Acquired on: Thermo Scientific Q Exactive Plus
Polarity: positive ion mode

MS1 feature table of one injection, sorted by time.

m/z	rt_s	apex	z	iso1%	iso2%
652.408	673	4.3e5	-	-	-
642.392	673	4.3e5	-	-	-
469.352	674	1.6e6	-	-	-
556.855	674	1.5e6	3	58	-
556.688	674	9.4e5	3	130	-
569.988	674	9.4e5	3	90	-
425.311	674	9.4e5	1	22	-
664.819	674	8.7e5	-	-	-
664.619	674	8.2e5	-	-	-
673.424	674	6.5e5	-	-	-
649.804	674	6.2e5	-	-	-
554.017	674	6.0e5	-	-	-
561.522	674	5.8e5	-	-	-
558.517	674	5.2e5	2	69	-
554.184	674	5.2e5	-	-	-
635.146	674	4.8e5	-	-	-
587.015	675	2.9e6	3	89	-
528.313	675	1.8e6	3	75	-
571.530	675	1.7e6	-	-	-
564.193	675	1.6e6	-	-	-
571.697	675	1.4e6	-	-	-
564.025	675	1.1e6	3	144	-
581.339	675	1.0e6	3	98	-
575.664	675	9.3e5	3	101	-
522.638	675	7.7e5	3	65	-
568.860	675	7.1e5	-	-	-
550.002	675	6.6e5	-	-	-
557.508	675	6.6e5	-	-	-
516.962	675	6.2e5	3	78	-
547.165	675	5.9e5	1	50	-
503.622	675	5.7e5	3	77	-
511.621	675	5.2e5	-	-	-
565.855	675	5.1e5	-	-	-
658.609	675	5.0e5	-	-	-
551.847	675	5.0e5	-	-	-
553.009	675	4.6e5	-	-	-
578.868	676	1.5e6	-	-	-
596.014	676	1.4e6	3	76	-
590.339	676	1.0e6	3	99	-
584.664	676	9.0e5	3	97	-
